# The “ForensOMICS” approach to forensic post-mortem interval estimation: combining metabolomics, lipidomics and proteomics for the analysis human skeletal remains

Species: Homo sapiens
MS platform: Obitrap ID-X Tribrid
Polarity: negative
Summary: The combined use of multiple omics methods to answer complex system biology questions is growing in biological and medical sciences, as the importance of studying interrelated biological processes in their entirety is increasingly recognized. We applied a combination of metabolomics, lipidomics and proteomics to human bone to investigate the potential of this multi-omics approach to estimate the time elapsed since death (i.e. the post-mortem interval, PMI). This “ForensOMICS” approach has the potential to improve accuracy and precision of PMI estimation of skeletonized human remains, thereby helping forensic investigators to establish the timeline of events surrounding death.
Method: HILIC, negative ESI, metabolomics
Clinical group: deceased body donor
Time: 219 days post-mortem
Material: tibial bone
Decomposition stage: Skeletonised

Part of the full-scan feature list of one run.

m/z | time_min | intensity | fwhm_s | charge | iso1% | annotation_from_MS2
560.347 | 1.52 | 2.2e5 | 3 | - | - |
726.384 | 1.52 | 2.1e5 | 2 | 1 | 51 |
684.337 | 1.52 | 1.8e5 | 2 | 1 | 44 |
384.933 | 1.58 | 3.7e5 | 6 | 1 | 6 |
494.104 | 1.61 | 1.8e5 | 6 | - | - |
476.960 | 1.62 | 3.4e5 | 4 | 1 | 16 |
517.298 | 1.62 | 3.0e5 | 6 | 1 | 28 |
445.258 | 1.63 | 1.7e6 | 4 | 1 | 24 |
559.344 | 1.63 | 5.9e5 | 11 | - | - |
412.121 | 1.63 | 4.7e5 | 5 | - | - |
489.284 | 1.63 | 2.4e5 | 4 | 1 | 27 |
726.384 | 1.63 | 2.1e5 | 4 | 1 | 54 |
526.957 | 1.63 | 1.8e5 | 4 | - | - |
498.942 | 1.64 | 5.0e5 | 3 | 1 | 11 |
548.939 | 1.64 | 4.9e5 | 3 | - | - |
684.337 | 1.64 | 1.7e5 | 5 | 1 | 52 |
362.968 | 1.65 | 3.2e6 | 5 | 1 | 7 |
394.974 | 1.65 | 7.4e5 | 4 | 1 | 8 |
695.242 | 1.65 | 2.5e5 | 4 | 1 | 33 |
548.018 | 1.65 | 2.1e5 | 4 | 1 | 23 |
387.112 | 1.65 | 2.0e5 | 5 | 1 | 15 |
412.964 | 1.66 | 6.5e6 | 4 | 1 | 8 |
368.975 | 1.66 | 2.4e6 | 4 | 1 | 7 |
407.167 | 1.66 | 5.8e5 | 3 | 1 | 21 |
407.052 | 1.66 | 4.3e5 | 6 | 1 | 23 | C19H16ClO8-
745.238 | 1.66 | 3.9e5 | 3 | 1 | 28 |
598.015 | 1.66 | 3.2e5 | 4 | 1 | 26 |
444.971 | 1.66 | 2.9e5 | 4 | - | - |
412.063 | 1.66 | 1.9e5 | 2 | - | - |
707.147 | 1.67 | 2.4e5 | 3 | 1 | 33 |
462.961 | 1.68 | 1.3e6 | 5 | 1 | 9 |
418.971 | 1.68 | 2.7e5 | 4 | - | - |
380.975 | 1.68 | 1.7e5 | 4 | - | - |
401.078 | 1.69 | 4.2e5 | 5 | 1 | 25 | C21H18ClO6-
551.176 | 1.69 | 3.8e5 | 4 | 1 | 26 |
488.181 | 1.70 | 6.9e5 | 6 | 1 | 36 |
512.958 | 1.71 | 2.3e5 | 5 | 1 | 13 |
777.158 | 1.71 | 1.7e5 | 5 | 1 | 55 |
666.057 | 1.73 | 4.5e6 | 6 | 1 | 45 |
664.063 | 1.73 | 2.7e5 | 5 | 1 | 32 |
519.276 | 1.73 | 1.7e5 | 5 | 1 | 26 |
803.067 | 1.73 | 1.6e5 | 6 | 1 | 49 |
475.269 | 1.75 | 2.2e5 | 6 | 1 | 29 |
421.224 | 1.81 | 3.8e5 | 6 | 1 | 30 |
421.278 | 1.81 | 3.6e5 | 13 | 1 | 24 |
384.933 | 1.81 | 3.5e5 | 9 | - | - |
365.139 | 1.81 | 3.4e5 | 6 | 1 | 20 |
652.292 | 1.81 | 2.9e5 | 4 | 1 | 42 |
532.195 | 1.81 | 2.6e5 | 8 | 1 | 37 |
446.159 | 1.81 | 2.4e5 | 8 | 1 | 28 |
379.154 | 1.82 | 8.6e5 | 6 | 1 | 24 |
681.242 | 1.82 | 6.6e5 | 7 | 1 | 47 |
513.017 | 1.82 | 3.6e5 | 6 | 1 | 14 |
447.141 | 1.82 | 3.5e5 | 6 | - | - |
452.921 | 1.82 | 3.4e5 | 9 | 1 | 11 |
515.129 | 1.82 | 2.2e5 | 6 | 1 | 28 |
588.895 | 1.84 | 1.8e5 | 9 | - | - |
520.908 | 1.85 | 2.4e5 | 10 | - | - |
468.895 | 1.86 | 2.1e5 | 8 | - | - |
536.882 | 1.86 | 1.8e5 | 9 | - | - |
604.869 | 1.86 | 1.7e5 | 7 | - | - |
373.043 | 1.88 | 2.3e5 | 9 | - | - |
400.094 | 1.89 | 6.3e5 | 12 | 1 | 22 | C21H19ClNO5-
393.170 | 1.91 | 6.9e5 | 9 | 1 | 23 |
373.091 | 1.92 | 1.3e6 | 12 | 1 | 21 |
461.157 | 1.92 | 2.6e5 | 9 | - | - |
402.091 | 1.92 | 2.1e5 | 11 | - | - |
395.242 | 1.92 | 2.0e5 | 6 | 1 | 29 |
529.144 | 1.92 | 2.0e5 | 8 | 1 | 27 |
447.062 | 1.93 | 2.6e5 | 8 | 1 | 35 |
371.064 | 1.94 | 2.2e5 | 7 | 1 | 30 |
1007.647 | 1.94 | 2.0e5 | 6 | 1 | 61 |
657.456 | 1.94 | 1.9e5 | 5 | 1 | 43 |
1128.674 | 1.95 | 1.9e5 | 5 | 1 | 75 |
848.489 | 1.97 | 2.0e6 | 8 | 1 | 52 |
865.479 | 1.97 | 6.5e5 | 9 | 1 | 57 |
856.471 | 1.97 | 3.0e5 | 8 | 1 | 58 |
792.464 | 1.97 | 2.3e5 | 5 | - | - |
488.206 | 1.97 | 1.7e5 | 7 | 1 | 32 |
838.460 | 1.98 | 4.5e6 | 9 | 1 | 53 |
962.466 | 1.98 | 4.3e5 | 8 | 1 | 71 |
834.486 | 1.98 | 4.1e5 | 7 | 1 | 46 |
844.515 | 1.98 | 2.2e5 | 8 | - | - |
489.276 | 2.00 | 1.5e6 | 5 | 1 | 31 |
800.503 | 2.01 | 5.3e5 | 7 | 1 | 47 |
754.448 | 2.01 | 4.8e5 | 5 | 1 | 45 |
407.185 | 2.01 | 3.8e5 | 6 | - | - |
810.531 | 2.01 | 3.6e5 | 8 | - | - |
708.443 | 2.01 | 2.9e5 | 5 | 1 | 47 |
916.528 | 2.01 | 2.4e5 | 6 | 1 | 61 |
1142.690 | 2.01 | 1.8e5 | 5 | 1 | 69 |
485.188 | 2.02 | 4.8e5 | 5 | 1 | 30 |
786.487 | 2.02 | 1.9e5 | 8 | 1 | 50 |
804.476 | 2.04 | 1.9e5 | 5 | 1 | 46 |
615.009 | 2.05 | 1.8e5 | 5 | - | - |
818.492 | 2.06 | 6.0e6 | 6 | 1 | 48 |
828.521 | 2.06 | 4.0e6 | 5 | 1 | 50 |
770.492 | 2.06 | 3.2e6 | 5 | 1 | 48 |
780.521 | 2.06 | 2.5e6 | 5 | 1 | 45 | C39H70N7O9-
473.281 | 2.06 | 1.2e6 | 5 | 1 | 31 | C28H42O4P-
845.511 | 2.06 | 7.5e5 | 6 | 1 | 54 |
942.497 | 2.06 | 6.8e5 | 6 | 1 | 56 |
797.511 | 2.06 | 4.3e5 | 6 | 1 | 44 |
896.507 | 2.06 | 3.9e5 | 6 | 1 | 44 |
895.501 | 2.06 | 2.4e5 | 5 | - | - |
734.515 | 2.06 | 1.9e5 | 6 | 1 | 41 |
511.204 | 2.08 | 1.9e5 | 5 | 1 | 30 |
367.117 | 2.10 | 2.6e5 | 9 | - | - |
794.537 | 2.11 | 7.0e6 | 6 | 1 | 47 | C40H72N7O9-
784.508 | 2.12 | 8.2e6 | 6 | 1 | 43 | C39H71ClN7O7-
811.527 | 2.12 | 1.3e6 | 6 | 1 | 43 |
489.276 | 2.12 | 1.1e6 | 6 | 1 | 33 |
908.513 | 2.12 | 9.7e5 | 6 | 1 | 62 |
748.530 | 2.12 | 6.0e5 | 5 | 1 | 50 | C39H70N7O7-
862.523 | 2.12 | 4.3e5 | 6 | 1 | 47 | C41H73N7NaO11-
737.504 | 2.17 | 2.0e5 | 7 | 1 | 47 |
739.520 | 2.19 | 4.9e5 | 6 | 1 | 45 | C39H71N4O9-
729.491 | 2.19 | 2.6e5 | 5 | 1 | 41 |
419.049 | 2.23 | 2.6e5 | 9 | 1 | 28 |
513.219 | 2.23 | 1.7e5 | 6 | 1 | 21 |
753.535 | 2.25 | 2.8e5 | 6 | 1 | 45 |
894.515 | 2.26 | 8.1e5 | 6 | 1 | 55 |
680.438 | 2.28 | 3.5e5 | 6 | 1 | 38 |
375.086 | 2.28 | 1.8e5 | 6 | 1 | 29 |
477.360 | 2.36 | 5.8e5 | 7 | 1 | 26 |
701.424 | 2.40 | 3.7e5 | 5 | 1 | 49 | C40H61O10-
691.395 | 2.40 | 2.4e5 | 5 | 1 | 46 |
655.418 | 2.40 | 2.4e5 | 5 | 1 | 47 |
718.414 | 2.42 | 1.8e5 | 5 | 1 | 42 |
619.186 | 2.48 | 4.5e5 | 5 | 1 | 47 |
573.196 | 2.48 | 4.3e5 | 5 | 1 | 40 |
441.193 | 2.48 | 3.7e5 | 5 | 1 | 39 |
544.220 | 2.48 | 2.0e5 | 5 | 1 | 42 |
505.209 | 2.49 | 1.8e6 | 5 | 1 | 37 |
495.181 | 2.49 | 5.3e5 | 5 | 1 | 34 |
522.199 | 2.49 | 3.5e5 | 5 | 1 | 37 |
459.204 | 2.49 | 1.9e5 | 5 | 1 | 29 |
416.373 | 2.55 | 1.5e6 | 5 | 1 | 26 |
505.424 | 2.56 | 1.8e5 | 8 | 1 | 39 |
503.182 | 2.57 | 3.6e5 | 5 | 1 | 31 |
605.422 | 2.59 | 3.0e5 | 8 | 1 | 51 |
581.138 | 2.61 | 6.8e5 | 5 | 1 | 52 |
463.341 | 2.63 | 4.9e5 | 6 | 1 | 32 | C28H47O5-
425.362 | 2.63 | 2.4e5 | 6 | 1 | 29 | C26H49O4-
511.308 | 2.63 | 2.2e5 | 8 | 1 | 29 |
708.470 | 2.64 | 3.7e5 | 5 | 1 | 39 |
641.425 | 2.68 | 3.2e5 | 22 | 1 | 46 |
595.467 | 2.71 | 3.2e5 | 6 | 1 | 38 |
495.313 | 2.73 | 6.2e5 | 8 | 1 | 32 | C28H47O5S-
505.391 | 2.74 | 6.4e5 | 7 | 1 | 36 |
368.081 | 2.78 | 2.8e5 | 70 | - | - |
458.347 | 2.78 | 1.9e5 | 8 | 1 | 26 |
667.462 | 2.79 | 3.6e5 | 5 | 1 | 43 |
451.319 | 2.79 | 2.7e5 | 8 | 1 | 23 |
722.485 | 2.80 | 2.0e5 | 6 | 1 | 37 |
475.341 | 2.81 | 8.8e5 | 6 | 1 | 30 | C29H47O5-
449.310 | 2.82 | 1.8e6 | 16 | 1 | 30 |
355.156 | 2.82 | 1.7e6 | 5 | 1 | 23 |
465.302 | 2.82 | 1.3e6 | 5 | 1 | 32 |
492.360 | 2.82 | 1.3e6 | 15 | 1 | 21 |
379.267 | 2.82 | 6.5e5 | 8 | 1 | 19 |
658.397 | 2.82 | 4.8e5 | 14 | - | - |
394.261 | 2.82 | 4.6e5 | 10 | - | - |
481.329 | 2.82 | 2.4e5 | 8 | 1 | 42 |
787.624 | 2.82 | 2.3e5 | 5 | 1 | 56 |
587.505 | 2.82 | 1.9e5 | 2 | 1 | 40 |
403.287 | 2.82 | 1.7e5 | 11 | 1 | 25 |
439.282 | 2.82 | 1.7e5 | 6 | - | - |
367.242 | 2.83 | 7.9e5 | 7 | 1 | 23 |
419.318 | 2.83 | 2.8e5 | 19 | 1 | 31 |
591.388 | 2.84 | 2.2e5 | 6 | 1 | 39 |
693.478 | 2.85 | 5.1e5 | 9 | 1 | 41 |
491.357 | 2.86 | 3.6e6 | 15 | - | - |
616.350 | 2.86 | 2.9e5 | 14 | 1 | 47 |
544.311 | 2.86 | 2.2e5 | 8 | - | - |
453.393 | 2.86 | 1.7e5 | 7 | 1 | 36 |
681.478 | 2.87 | 3.6e5 | 5 | 1 | 44 |
453.335 | 2.88 | 2.5e5 | 6 | 1 | 34 |
659.399 | 2.88 | 2.3e5 | 11 | - | - |
383.351 | 2.89 | 4.5e5 | 5 | 1 | 28 |
381.172 | 2.90 | 6.1e5 | 6 | 1 | 25 |
605.403 | 2.94 | 2.2e5 | 6 | 1 | 47 |
509.328 | 2.95 | 5.0e5 | 6 | 1 | 33 |
487.341 | 2.96 | 2.5e5 | 5 | 1 | 30 | C30H47O5-
606.438 | 2.97 | 2.2e5 | 8 | 1 | 42 |
655.157 | 2.98 | 2.0e6 | 5 | 1 | 56 |
595.467 | 2.98 | 4.0e5 | 9 | 1 | 43 |
577.481 | 2.99 | 2.0e5 | 11 | - | - | C36H65O5-
665.508 | 2.99 | 1.9e5 | 6 | 1 | 44 |
645.128 | 3.00 | 2.0e5 | 5 | 1 | 57 |
505.424 | 3.04 | 6.3e5 | 6 | 1 | 38 |
453.393 | 3.06 | 3.0e5 | 6 | 1 | 33 | C28H53O4-
507.440 | 3.13 | 2.2e5 | 8 | 1 | 36 |
547.256 | 3.14 | 2.3e5 | 6 | 1 | 40 | C33H34F3N2O2-
437.268 | 3.14 | 2.1e5 | 6 | 1 | 37 |
795.455 | 3.17 | 2.8e5 | 6 | 1 | 52 |
493.334 | 3.17 | 2.4e5 | 5 | 1 | 30 |
590.443 | 3.18 | 3.1e5 | 6 | 1 | 36 | C32H64NO6S-
473.325 | 3.18 | 1.9e5 | 6 | 1 | 36 |
681.478 | 3.19 | 8.1e5 | 6 | 1 | 40 | C36H65N4O8-
671.449 | 3.19 | 5.2e5 | 6 | 1 | 36 |
459.346 | 3.19 | 2.5e5 | 7 | 1 | 32 |
381.335 | 3.20 | 3.1e5 | 18 | 1 | 30 |
679.524 | 3.21 | 1.9e5 | 6 | 1 | 48 |
1007.582 | 3.22 | 1.0e6 | 5 | 1 | 72 |
355.320 | 3.22 | 7.8e5 | 16 | 1 | 25 |
997.553 | 3.22 | 2.5e5 | 5 | 1 | 67 |
1024.574 | 3.23 | 1.8e5 | 8 | 1 | 64 |
575.466 | 3.24 | 5.3e5 | 9 | 1 | 35 |
707.494 | 3.25 | 9.2e5 | 8 | 1 | 41 |
1145.595 | 3.25 | 7.8e5 | 6 | 1 | 57 | C54H90ClN6O18-
697.465 | 3.25 | 5.4e5 | 7 | 1 | 57 |
724.484 | 3.25 | 2.2e5 | 8 | 1 | 43 |
821.470 | 3.26 | 3.3e5 | 7 | 1 | 52 |
1172.614 | 3.26 | 2.8e5 | 6 | 1 | 74 |
775.481 | 3.26 | 1.9e5 | 7 | 1 | 53 |
467.408 | 3.26 | 1.9e5 | 10 | 1 | 39 | C29H55O4-
620.454 | 3.27 | 2.6e5 | 10 | 1 | 38 |
616.459 | 3.28 | 2.4e5 | 6 | 1 | 37 |
1033.599 | 3.28 | 2.4e5 | 10 | 1 | 67 |
685.465 | 3.30 | 1.8e6 | 6 | 1 | 41 |
809.470 | 3.30 | 9.7e5 | 5 | 1 | 59 |
588.428 | 3.31 | 1.6e6 | 7 | 1 | 37 | C32H62NO6S-
763.481 | 3.31 | 4.8e5 | 5 | 1 | 45 |
734.505 | 3.31 | 2.9e5 | 5 | 1 | 40 |
695.494 | 3.33 | 3.3e6 | 7 | 1 | 44 | C37H67N4O8-
557.455 | 3.33 | 1.9e5 | 21 | - | - |
383.187 | 3.38 | 1.0e6 | 5 | 1 | 28 |
738.499 | 3.38 | 6.5e5 | 8 | 1 | 40 |
399.346 | 3.38 | 3.9e5 | 11 | 1 | 28 | C24H47O4-
721.509 | 3.39 | 6.2e6 | 6 | 1 | 45 |
675.502 | 3.39 | 2.3e5 | 6 | 1 | 44 |
959.774 | 3.39 | 1.7e5 | 5 | 1 | 64 |
711.481 | 3.40 | 1.8e6 | 6 | 1 | 54 |
1007.582 | 3.40 | 4.9e5 | 6 | 1 | 66 |
997.553 | 3.40 | 1.8e5 | 5 | 1 | 55 |
481.424 | 3.40 | 2.9e6 | 7 | 1 | 33 | C30H57O4-
479.372 | 3.40 | 1.9e5 | 7 | - | - |
503.406 | 3.40 | 1.7e5 | 7 | 1 | 34 |
509.455 | 3.42 | 2.2e5 | 6 | 1 | 39 |
555.334 | 3.42 | 2.0e5 | 5 | 1 | 37 |
709.510 | 3.43 | 3.5e6 | 6 | 1 | 43 |
699.481 | 3.43 | 9.2e5 | 6 | 1 | 43 |
517.388 | 3.43 | 6.3e5 | 6 | 1 | 34 |
835.486 | 3.44 | 4.2e5 | 11 | 1 | 59 |
789.497 | 3.44 | 2.1e5 | 12 | 1 | 43 |
577.412 | 3.46 | 4.5e5 | 6 | 1 | 37 |
777.496 | 3.46 | 2.4e5 | 5 | 1 | 46 |
435.382 | 3.47 | 4.9e5 | 7 | 1 | 30 |
823.486 | 3.47 | 4.9e5 | 6 | 1 | 59 |
411.382 | 3.47 | 4.7e5 | 7 | 1 | 26 |
493.294 | 3.47 | 2.6e5 | 5 | 1 | 39 |
604.459 | 3.48 | 1.0e6 | 11 | 1 | 35 |
543.487 | 3.48 | 3.5e5 | 8 | 1 | 42 | C35H63N2O2-
702.514 | 3.48 | 1.7e5 | 6 | 1 | 38 |
729.175 | 3.50 | 1.8e6 | 6 | 1 | 63 |
746.165 | 3.50 | 3.2e5 | 5 | 1 | 59 |
719.146 | 3.50 | 2.3e5 | 6 | 1 | 60 |
590.443 | 3.53 | 6.1e6 | 6 | 1 | 37 | C32H64NO6S-
735.525 | 3.53 | 3.3e6 | 7 | 1 | 47 |
752.515 | 3.53 | 6.6e5 | 7 | 1 | 50 |
369.336 | 3.53 | 5.7e5 | 16 | 1 | 24 | C23H45O3-
658.431 | 3.53 | 3.0e5 | 7 | 1 | 43 |
726.419 | 3.53 | 1.6e5 | 6 | 1 | 38 |
728.530 | 3.54 | 1.7e5 | 6 | 1 | 50 |
725.496 | 3.55 | 1.6e6 | 7 | 1 | 48 |
849.501 | 3.55 | 9.8e5 | 7 | 1 | 63 |
803.512 | 3.55 | 5.2e5 | 6 | 1 | 40 |
774.535 | 3.55 | 2.5e5 | 6 | 1 | 49 |
737.531 | 3.56 | 4.1e5 | 7 | - | - |
507.440 | 3.56 | 2.1e5 | 12 | 1 | 40 | C32H59O4-
427.232 | 3.58 | 5.4e6 | 5 | 1 | 30 |
417.203 | 3.58 | 1.0e6 | 5 | 1 | 26 |
623.498 | 3.58 | 3.1e5 | 6 | 1 | 41 |
782.516 | 3.58 | 1.8e5 | 8 | 1 | 48 |
381.227 | 3.59 | 3.5e5 | 5 | 1 | 27 |
634.469 | 3.61 | 1.1e6 | 6 | 1 | 40 |
913.580 | 3.64 | 2.1e5 | 6 | 1 | 71 |
709.509 | 3.67 | 7.3e5 | 7 | 1 | 40 |
699.481 | 3.67 | 4.3e5 | 6 | 1 | 38 |
823.486 | 3.67 | 2.7e5 | 6 | 1 | 55 |
961.600 | 3.69 | 6.0e5 | 6 | 1 | 63 |
978.591 | 3.69 | 1.8e5 | 6 | 1 | 66 |
951.571 | 3.70 | 2.5e5 | 5 | 1 | 61 |
591.427 | 3.71 | 6.0e5 | 9 | 1 | 39 |
616.459 | 3.71 | 5.5e5 | 8 | 1 | 43 |
531.487 | 3.71 | 2.4e5 | 7 | 1 | 38 |
641.420 | 3.74 | 2.9e5 | 6 | - | - |
1025.605 | 3.76 | 6.6e5 | 6 | 1 | 63 |
574.448 | 3.77 | 3.1e6 | 6 | 1 | 34 |
1035.634 | 3.77 | 2.7e5 | 6 | 1 | 56 |
1052.618 | 3.77 | 2.1e5 | 17 | - | - |
535.471 | 3.79 | 2.9e5 | 7 | 1 | 42 |
601.424 | 3.81 | 2.6e5 | 7 | 1 | 46 |
695.494 | 3.81 | 2.0e5 | 7 | 1 | 47 |
723.525 | 3.82 | 4.7e5 | 6 | 1 | 44 |
713.496 | 3.82 | 2.3e5 | 6 | 1 | 54 |
517.246 | 3.82 | 1.8e5 | 5 | 1 | 44 |
837.501 | 3.84 | 1.6e5 | 6 | - | - |
796.531 | 3.85 | 2.7e5 | 14 | 1 | 40 |
618.475 | 3.86 | 5.0e6 | 7 | 1 | 40 | C34H68NO6S-
508.353 | 3.86 | 1.7e6 | 7 | 1 | 31 |
686.463 | 3.86 | 2.8e5 | 7 | - | - |
576.341 | 3.87 | 1.8e5 | 7 | 1 | 31 |
748.520 | 3.88 | 3.7e5 | 6 | - | - |
709.509 | 3.89 | 4.9e6 | 6 | 1 | 46 |
699.481 | 3.89 | 2.7e6 | 7 | 1 | 43 |
823.486 | 3.89 | 1.3e6 | 7 | 1 | 59 |
726.499 | 3.89 | 1.1e6 | 8 | 1 | 45 |
777.496 | 3.89 | 7.6e5 | 7 | 1 | 42 |
1073.605 | 3.89 | 2.7e5 | 5 | 1 | 52 |
663.503 | 3.89 | 1.8e5 | 7 | 1 | 52 |
384.354 | 3.92 | 5.1e5 | 17 | - | - |
1047.862 | 3.92 | 2.7e5 | 6 | 1 | 63 |
604.459 | 3.93 | 2.0e5 | 14 | 1 | 40 |
1051.618 | 3.94 | 1.8e5 | 14 | - | - |
1053.614 | 3.94 | 1.7e5 | 9 | - | - |
1035.613 | 3.95 | 1.3e6 | 6 | 1 | 61 |
735.525 | 3.95 | 9.3e5 | 7 | 1 | 45 |
725.496 | 3.95 | 5.7e5 | 7 | - | - |
752.515 | 3.95 | 2.1e5 | 8 | 1 | 36 |
383.351 | 3.96 | 2.0e6 | 18 | - | - | C24H47O3-
1039.621 | 3.96 | 5.5e5 | 7 | 1 | 67 |
1061.630 | 3.96 | 4.8e5 | 6 | 1 | 67 |
1025.585 | 3.96 | 2.9e5 | 5 | - | - |
849.501 | 3.96 | 2.3e5 | 7 | 1 | 68 |
1049.649 | 3.96 | 2.3e5 | 8 | 1 | 68 |
1066.639 | 3.96 | 2.3e5 | 7 | 1 | 55 |
1061.877 | 4.07 | 4.3e5 | 7 | 1 | 67 |
835.507 | 4.07 | 1.9e5 | 8 | 1 | 43 |
616.459 | 4.07 | 1.6e5 | 8 | 1 | 44 |
723.525 | 4.08 | 1.5e7 | 7 | 1 | 45 |
713.496 | 4.08 | 7.6e6 | 7 | 1 | 43 |
837.501 | 4.08 | 3.5e6 | 7 | 1 | 57 |
740.515 | 4.08 | 3.4e6 | 8 | 1 | 47 |
762.535 | 4.08 | 9.8e5 | 7 | 1 | 55 |
677.517 | 4.08 | 5.9e5 | 7 | 1 | 41 |
742.545 | 4.08 | 3.5e5 | 6 | 1 | 59 |
767.548 | 4.08 | 3.1e5 | 5 | 1 | 52 |
437.398 | 4.08 | 2.3e5 | 9 | 1 | 37 |
459.325 | 4.08 | 1.8e5 | 6 | 1 | 38 |
823.450 | 4.08 | 1.6e5 | 6 | 1 | 52 |
791.512 | 4.09 | 2.1e6 | 7 | 1 | 48 |
736.502 | 4.10 | 1.7e5 | 7 | 1 | 45 |
749.540 | 4.13 | 3.4e6 | 7 | 1 | 50 |
739.512 | 4.13 | 1.7e6 | 7 | - | - |
863.517 | 4.13 | 8.7e5 | 7 | 1 | 63 |
817.528 | 4.13 | 6.4e5 | 7 | 1 | 46 |
742.516 | 4.13 | 3.9e5 | 9 | 1 | 24 |
703.533 | 4.13 | 1.6e5 | 7 | - | - |
766.530 | 4.14 | 7.0e5 | 7 | 1 | 43 |
788.551 | 4.14 | 2.6e5 | 7 | 1 | 59 |
1021.687 | 4.17 | 4.2e5 | 7 | 1 | 62 |
1011.658 | 4.18 | 2.3e5 | 7 | 1 | 70 |
463.413 | 4.18 | 4.7e5 | 9 | 1 | 35 |
1049.630 | 4.18 | 2.5e5 | 6 | 1 | 65 |
1035.613 | 4.21 | 6.3e5 | 7 | 1 | 61 |
803.194 | 4.22 | 1.6e6 | 5 | 1 | 71 |
820.184 | 4.22 | 3.6e5 | 6 | 1 | 75 |
582.471 | 4.22 | 3.2e5 | 6 | 1 | 40 | C34H64NO6-
494.347 | 4.22 | 1.6e5 | 6 | 1 | 28 |
793.165 | 4.23 | 2.4e5 | 6 | 1 | 72 |
1061.629 | 4.23 | 2.0e5 | 7 | 1 | 66 |
781.565 | 4.27 | 2.2e5 | 4 | - | - |
737.541 | 4.28 | 1.1e7 | 7 | 1 | 48 | C40H73N4O8-
727.512 | 4.28 | 5.1e6 | 7 | 1 | 46 |
851.517 | 4.28 | 3.1e6 | 6 | 1 | 55 |
805.527 | 4.28 | 1.9e6 | 7 | 1 | 46 | C41H74N4NaO10-
776.551 | 4.28 | 8.5e5 | 6 | 1 | 48 |
691.534 | 4.28 | 4.0e5 | 7 | 1 | 44 |
810.547 | 4.28 | 2.0e5 | 7 | 1 | 56 |
754.531 | 4.29 | 2.9e6 | 8 | 1 | 49 |
509.455 | 4.29 | 1.5e6 | 8 | 1 | 34 | C32H61O4-
564.342 | 4.29 | 1.6e5 | 6 | 1 | 43 |
763.556 | 4.34 | 4.8e6 | 8 | 1 | 49 |
753.527 | 4.34 | 2.6e6 | 8 | - | - |
877.533 | 4.34 | 1.6e6 | 7 | 1 | 58 |
780.546 | 4.34 | 1.0e6 | 8 | 1 | 44 |
831.543 | 4.34 | 8.2e5 | 8 | 1 | 53 |
756.531 | 4.34 | 4.8e5 | 9 | 1 | 25 |
802.567 | 4.34 | 4.0e5 | 7 | 1 | 55 |
717.549 | 4.34 | 2.3e5 | 6 | 1 | 38 |
439.413 | 4.34 | 1.8e5 | 13 | 1 | 32 |
588.464 | 4.36 | 4.4e5 | 7 | 1 | 42 |
489.429 | 4.38 | 5.6e5 | 7 | 1 | 39 |
651.493 | 4.41 | 3.1e5 | 7 | - | - | C37H67N2O7-
693.468 | 4.50 | 2.8e5 | 9 | 1 | 53 |
397.367 | 4.51 | 2.0e5 | 23 | - | - |
575.432 | 4.58 | 7.1e5 | 5 | 1 | 36 |
505.330 | 4.65 | 4.3e5 | 6 | 1 | 38 |
602.480 | 4.70 | 1.6e5 | 7 | 1 | 46 |
1063.664 | 4.73 | 2.4e5 | 7 | 1 | 71 |
1079.652 | 4.74 | 3.6e5 | 8 | 1 | 88 |
1053.636 | 4.74 | 5.5e5 | 7 | 1 | 65 |
1118.720 | 4.82 | 2.2e5 | 6 | 1 | 76 |
777.571 | 4.86 | 2.0e5 | 8 | 1 | 55 |
461.362 | 4.90 | 4.1e5 | 6 | 1 | 31 | C29H49O4-
737.540 | 4.90 | 2.9e5 | 6 | 1 | 50 |
727.512 | 4.90 | 1.8e5 | 7 | 1 | 43 |
763.556 | 4.91 | 7.6e5 | 7 | 1 | 47 | C40H80N2O9P-
